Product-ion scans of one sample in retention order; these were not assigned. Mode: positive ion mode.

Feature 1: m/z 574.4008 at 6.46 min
565.306:100 556.436:49 557.436:39 566.006:29 516.224:24 514.453:22 448.265:19 518.736:18 487.362:17 291.325:17 482.175:16 512.299:13 515.418:12 490.428:12 555.422:11 133.106:10 352.211:10 539.315:9

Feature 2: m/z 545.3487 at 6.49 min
183.983:100 527.254:93 184.965:23 526.199:13 485.161:2 124.892:2

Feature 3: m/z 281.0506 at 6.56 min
263.234:100 206.117:69 207.090:50 245.227:24 151.032:11 205.088:10 165.125:9 235.180:8 223.136:8 221.043:8 253.245:8 264.221:7 167.179:7 246.259:7 149.897:6 192.942:6 239.081:6 249.109:6

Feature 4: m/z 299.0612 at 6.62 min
283.042:100 282.325:13 281.189:12 263.212:6 253.233:3 283.833:2

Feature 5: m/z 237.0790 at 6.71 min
219.074:100 103.956:23 209.058:21 191.173:20 152.919:8 173.092:7 218.208:6 201.135:6 220.080:5 195.049:4 181.158:3 105.037:3 168.931:3 178.976:3 177.116:3 175.050:3 151.111:3 206.985:2

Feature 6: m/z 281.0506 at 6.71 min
263.147:100 207.059:41 206.111:24 245.078:21 264.221:16 205.054:13 193.096:9 123.012:9 125.109:8 179.079:7 253.263:7 149.015:7 150.007:7 153.006:6 223.100:6 126.039:6 221.026:6 111.044:5

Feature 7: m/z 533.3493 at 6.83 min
515.271:100 473.231:34 435.391:24 497.419:23 490.790:22 516.354:22 487.345:19 445.374:18 475.236:17 403.263:16 385.288:13 392.349:13 470.571:13 343.310:13 459.210:11 397.149:10 489.310:10 505.223:10

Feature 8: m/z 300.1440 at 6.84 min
282.262:100 283.220:33 245.290:28 168.070:20 210.221:16 150.133:15 109.109:13 239.986:11 238.252:8 291.700:8 264.322:7 196.152:7 208.173:7 185.128:7 256.274:6 218.170:5 265.305:5 121.123:4

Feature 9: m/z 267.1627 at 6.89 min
249.222:100 169.051:28 123.014:22 209.144:18 231.198:18 211.160:15 207.125:14 175.997:10 193.085:10 225.086:8 250.213:8 179.143:8 177.135:8 203.205:8 151.169:8 125.097:8 155.127:6 137.123:6

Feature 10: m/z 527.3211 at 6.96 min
510.210:100 191.050:68 454.024:53 398.204:48 509.511:27 386.227:24 401.171:14 442.158:9 508.756:8 397.440:7 227.065:5 134.896:5 467.258:3 327.192:3 437.242:3 149.101:3 385.248:2 328.168:2

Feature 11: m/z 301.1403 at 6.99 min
255.301:100 283.270:92 241.211:56 284.215:48 273.164:47 245.084:43 257.220:28 133.052:22 259.172:22 213.167:21 227.265:21 121.130:20 139.118:20 173.112:18 181.178:14 165.110:12 205.134:11 114.087:10

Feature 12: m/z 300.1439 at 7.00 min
282.244:100 283.353:59 268.235:57 228.269:29 265.267:25 187.174:19 226.035:16 114.032:14 264.245:14 217.134:14 176.223:10 257.286:10 201.219:8 239.266:8 224.271:7 210.101:6 142.183:6 185.176:6

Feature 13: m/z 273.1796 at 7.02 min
255.214:100 245.047:25 199.026:22 215.202:18 213.088:17 256.270:16 227.155:10 203.073:10 241.202:10 212.215:8 237.164:8 147.153:7 189.147:7 132.974:7 151.128:6 183.181:6 201.141:5 143.039:5

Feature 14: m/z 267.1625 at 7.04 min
249.159:100 168.993:26 123.077:17 179.110:15 125.097:12 211.105:12 207.121:11 111.098:11 97.056:10 231.276:10 250.121:10 129.166:8 193.128:8 81.093:7 248.100:7 221.173:7 203.253:6 207.941:6

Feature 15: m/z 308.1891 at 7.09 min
267.087:100 176.005:43 218.074:28 171.033:28 128.966:22 285.079:13 290.103:9 102.018:5 291.124:2

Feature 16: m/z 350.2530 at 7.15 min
171.120:100 143.089:14 115.094:13 350.254:8 218.157:8 133.104:7 135.084:4 117.073:3 144.120:2

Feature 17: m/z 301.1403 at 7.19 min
240.194:100 301.137:89 283.123:23 245.116:7 240.967:6 255.074:6 273.110:4 213.168:3 147.065:3 167.140:3 284.228:3 173.053:3 243.214:2 269.274:2

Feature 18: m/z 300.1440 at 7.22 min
282.270:100 283.178:66 240.214:44 114.103:23 168.213:17 105.084:15 171.829:14 189.085:14 272.269:13 268.283:13 219.278:12 192.200:10 139.092:9 225.179:8 165.127:7 212.166:6 208.214:6 216.241:5

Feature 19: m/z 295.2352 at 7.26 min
220.130:100 277.161:12 259.051:3

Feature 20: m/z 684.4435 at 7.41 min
635.357:100 650.396:90 652.362:36 634.508:22 607.429:9 569.368:8 628.243:5 184.079:3 651.651:3 667.398:3 327.172:2 429.094:2 666.534:2

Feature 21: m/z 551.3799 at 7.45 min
492.308:100 146.982:95 346.333:54 551.381:23 368.315:5

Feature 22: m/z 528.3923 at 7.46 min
184.073:100 484.241:10 516.006:10 390.381:10 402.264:9 185.874:9 257.974:8 115.945:8 372.324:8 366.202:8 196.108:7

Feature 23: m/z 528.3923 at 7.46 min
511.307:100 183.973:61 510.352:20 528.398:13

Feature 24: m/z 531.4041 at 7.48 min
184.073:100 185.077:37 186.078:28 513.394:4 104.107:3 531.406:3

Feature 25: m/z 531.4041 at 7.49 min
513.390:100 184.049:80 185.026:32 186.048:22 512.415:17 511.414:4 124.899:2

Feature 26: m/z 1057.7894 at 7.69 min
529.400:100 184.073:93 104.107:53 530.403:24 511.389:17 512.392:4 185.077:4 258.110:3 125.000:3 346.333:2 105.110:2

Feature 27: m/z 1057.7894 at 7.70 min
529.338:100 632.462:25 511.369:17 543.367:6 530.284:3

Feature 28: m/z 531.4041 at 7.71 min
513.371:100 512.390:31 184.008:23 185.053:11 186.048:6 511.328:5

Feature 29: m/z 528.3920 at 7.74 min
510.388:100 511.435:90 184.004:43

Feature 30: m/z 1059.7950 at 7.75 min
184.074:100 104.107:59 530.403:57 529.400:38 531.406:37 185.077:18 105.110:11 512.392:10 513.396:7 511.389:6 186.078:6 125.000:4 258.110:3

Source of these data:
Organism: Homo sapiens
Acquired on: LTQ Velos ETD
Preparation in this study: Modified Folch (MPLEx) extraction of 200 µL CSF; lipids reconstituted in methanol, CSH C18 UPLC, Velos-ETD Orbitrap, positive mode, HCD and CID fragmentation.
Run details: material: cerebrospinal fluid; clinical group: undiagnosed disease patient or family member; method: lipidomics LC-MS/MS positive mode
Project: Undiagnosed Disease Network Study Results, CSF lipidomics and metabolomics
